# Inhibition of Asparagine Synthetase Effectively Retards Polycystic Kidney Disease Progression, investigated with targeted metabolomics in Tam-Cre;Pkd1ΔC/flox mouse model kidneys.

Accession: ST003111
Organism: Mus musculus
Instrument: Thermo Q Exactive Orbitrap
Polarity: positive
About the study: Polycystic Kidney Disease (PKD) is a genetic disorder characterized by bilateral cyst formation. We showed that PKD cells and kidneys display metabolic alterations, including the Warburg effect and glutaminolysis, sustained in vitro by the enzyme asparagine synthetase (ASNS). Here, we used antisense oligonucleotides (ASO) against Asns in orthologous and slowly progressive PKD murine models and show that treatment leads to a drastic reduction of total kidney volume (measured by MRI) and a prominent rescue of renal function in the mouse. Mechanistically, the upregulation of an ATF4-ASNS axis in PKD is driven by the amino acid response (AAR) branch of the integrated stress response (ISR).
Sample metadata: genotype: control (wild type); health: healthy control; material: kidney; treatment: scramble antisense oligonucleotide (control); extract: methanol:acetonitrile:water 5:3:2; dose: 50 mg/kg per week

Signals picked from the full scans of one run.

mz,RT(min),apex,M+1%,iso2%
250.619,1.98,8.2e4,-,-
184.001,1.98,7.3e4,-,-
427.267,1.99,1.4e6,24,-
368.279,1.99,1.0e6,21,-
387.274,1.99,8.8e5,20,-
406.748,1.99,8.0e5,47,-
85.076,1.99,4.6e5,-,-
418.748,1.99,4.3e5,52,-
422.311,1.99,3.7e5,24,-
124.087,1.99,1.9e5,-,-
419.756,1.99,1.9e5,85,-
152.017,1.99,1.2e5,-,-
566.382,1.99,1.0e5,-,-
392.280,1.99,1.0e5,-,-
444.764,1.99,1.0e5,-,-
432.257,1.99,9.1e4,-,-
388.306,1.99,5.8e5,19,-
478.329,1.99,1.7e5,-,-
199.131,1.99,1.4e5,-,-
539.390,1.99,1.3e5,-,-
342.189,1.99,1.1e5,-,-
87.177,1.99,1.0e5,-,-
256.154,1.99,8.5e4,-,-
405.750,1.99,7.9e4,-,-
638.403,1.99,7.6e4,-,-
296.146,2.00,8.5e5,32,-
399.764,2.00,6.4e5,58,-
518.322,2.00,5.3e5,32,-
316.660,2.00,2.2e5,-,-
344.280,2.00,1.7e6,23,-
546.356,2.00,1.1e6,29,-
200.237,2.00,4.4e5,-,-
320.295,2.00,3.0e5,-,-
420.764,2.00,2.2e5,-,-
401.266,2.00,1.5e5,-,-
293.196,2.00,1.1e5,-,-
300.641,2.00,1.1e5,-,-
568.339,2.00,9.9e4,-,-
297.185,2.00,8.1e4,-,-
508.376,2.01,5.2e5,28,-
423.758,2.01,4.2e5,-,-
387.358,2.01,3.1e5,-,-
440.313,2.01,2.6e5,-,-
433.265,2.01,2.4e5,-,-
443.233,2.01,2.0e5,-,-
377.228,2.01,1.9e5,37,-
391.243,2.01,9.5e4,-,-
258.170,2.01,8.7e4,-,-
298.274,2.01,1.4e6,17,-
223.988,2.01,5.1e5,-,-
280.263,2.01,2.9e5,-,-
112.520,2.01,2.8e5,-,-
110.023,2.01,1.3e5,-,-
369.352,2.01,1.2e5,-,-
180.102,2.01,9.0e4,-,-
757.622,2.01,7.7e4,-,-
347.314,2.01,7.2e4,-,-
459.488,2.02,6.8e5,29,-
423.289,2.02,6.3e5,32,-
415.261,2.02,3.1e5,-,-
345.206,2.02,2.7e5,-,-
244.137,2.02,2.6e5,-,-
763.595,2.02,1.4e5,-,-
438.321,2.02,1.3e5,-,-
480.345,2.02,1.3e5,-,-
227.201,2.02,1.2e5,-,-
231.245,2.02,1.0e5,-,-
153.127,2.02,9.0e4,-,-
214.253,2.02,5.0e5,-,-
130.533,2.02,4.8e5,-,-
184.073,2.02,1.7e5,-,-
572.371,2.02,1.0e5,-,-
714.507,2.02,9.5e4,-,-
433.766,2.02,8.9e4,-,-
414.321,2.02,5.0e5,28,-
186.131,2.02,3.4e5,-,-
258.206,2.02,2.6e5,-,-
372.232,2.02,1.9e5,-,-
762.507,2.02,1.7e5,49,-
376.175,2.02,1.7e5,-,-
87.401,2.02,1.5e5,-,-
359.149,2.02,1.2e5,-,-
812.544,2.02,1.2e5,52,-
240.196,2.02,1.0e5,-,-
272.295,2.02,1.0e5,-,-
224.989,2.02,7.9e4,-,-
815.636,2.02,7.7e4,-,-
394.295,2.03,7.1e5,18,-
240.232,2.03,4.8e5,-,-
214.180,2.03,4.7e5,11,-
276.269,2.03,4.3e5,-,-
365.278,2.03,3.1e5,-,-
731.607,2.03,2.7e5,48,-
725.557,2.03,2.2e5,-,-
442.337,2.03,2.1e5,-,-
447.293,2.03,1.0e5,-,-
608.393,2.03,1.0e5,-,-
243.159,2.03,8.6e4,-,-
785.589,2.03,1.6e6,-,-
583.255,2.03,6.9e5,41,-
502.293,2.03,4.3e5,25,-
706.538,2.03,3.8e5,40,-
346.310,2.03,2.2e5,-,-
317.196,2.03,2.2e5,-,-
227.164,2.03,2.2e5,-,-
811.669,2.03,1.5e5,-,-
339.178,2.03,1.3e5,-,-
397.324,2.03,1.2e5,-,-
99.081,2.03,1.2e5,-,-
311.222,2.03,8.6e4,-,-
818.606,2.04,1.7e6,53,-
787.605,2.04,1.7e6,32,-
295.227,2.04,1.5e6,20,-
806.570,2.04,4.4e5,52,-
78.175,2.04,4.2e5,-,-
81.619,2.04,3.1e5,-,-
84.398,2.04,2.8e5,-,-
86.953,2.04,2.7e5,-,-
84.510,2.04,2.5e5,-,-
424.260,2.04,2.4e5,-,-
78.287,2.04,1.7e5,-,-
566.345,2.04,1.5e5,-,-
421.265,2.04,1.3e5,-,-
81.731,2.04,1.2e5,-,-
87.064,2.04,1.1e5,-,-
729.591,2.04,1.1e5,-,-
89.843,2.04,1.0e5,-,-
594.377,2.04,8.7e4,-,-
180.065,2.04,8.3e4,-,-
125.096,2.04,8.3e4,-,-
87.512,2.04,7.6e4,-,-
318.300,2.04,1.1e6,18,25
299.110,2.04,9.8e5,17,-
834.601,2.04,8.3e5,-,-
277.128,2.04,8.0e5,14,-
766.575,2.04,7.4e5,56,-
353.230,2.04,6.7e5,20,-
313.237,2.04,6.5e5,18,-
90.067,2.04,2.6e5,-,-
213.600,2.04,2.4e5,-,-
228.269,2.04,2.1e5,-,-
837.620,2.04,2.1e5,-,-
718.575,2.04,1.9e5,52,-
203.091,2.04,1.9e5,-,-
790.575,2.04,1.8e5,-,-
157.050,2.04,1.8e5,-,-
706.594,2.04,1.4e5,-,-
814.632,2.04,1.4e5,-,-
438.298,2.04,1.3e5,-,-
358.295,2.04,1.2e5,-,-
294.155,2.04,1.2e5,-,-
84.621,2.04,1.1e5,-,-
185.117,2.04,8.2e4,-,-
692.559,2.04,7.3e4,-,-
440.337,2.05,8.4e5,29,-
427.267,2.05,3.0e5,-,-
347.222,2.05,2.5e5,-,-
387.274,2.05,2.3e5,-,-
87.401,2.05,1.6e5,-,-
322.186,2.05,1.2e5,-,-
343.286,2.05,1.8e6,44,-
302.305,2.05,1.0e6,20,-
352.291,2.05,5.5e5,42,-
405.285,2.05,5.2e5,23,-
124.087,2.05,3.8e5,-,-
188.071,2.05,1.8e5,-,-
288.641,2.05,1.4e5,-,-
726.561,2.05,8.3e4,-,-
74.096,2.06,7.7e5,-,-
816.591,2.06,4.2e5,55,-
213.142,2.06,2.5e5,-,-
544.340,2.06,2.0e5,34,-
348.326,2.06,1.9e5,-,-
464.337,2.06,1.7e5,-,-
88.178,2.06,1.5e5,-,-
111.092,2.06,1.3e5,-,-
746.607,2.06,1.2e5,-,-
268.263,2.06,1.1e5,-,-
199.169,2.06,1.0e5,-,-
546.283,2.06,9.4e4,-,-
466.329,2.06,8.1e4,-,-
732.554,2.06,7.4e5,53,-
84.286,2.06,6.2e5,-,-
744.591,2.06,4.4e5,-,-
258.279,2.06,3.9e5,-,-
720.555,2.06,1.4e5,-,-
87.092,2.06,1.3e5,-,-
790.624,2.06,1.2e5,-,-
797.589,2.06,1.1e5,-,-
785.653,2.06,1.0e5,-,-
779.578,2.06,8.4e4,-,-
88.066,2.07,3.2e5,-,-
820.617,2.07,3.0e5,-,-
211.133,2.07,2.9e5,-,-
149.023,2.07,1.6e5,-,-
87.177,2.07,1.5e5,-,-
361.201,2.07,1.3e5,-,-
90.179,2.07,1.2e5,-,-
791.578,2.07,1.2e5,-,-
409.724,2.07,1.1e5,-,-
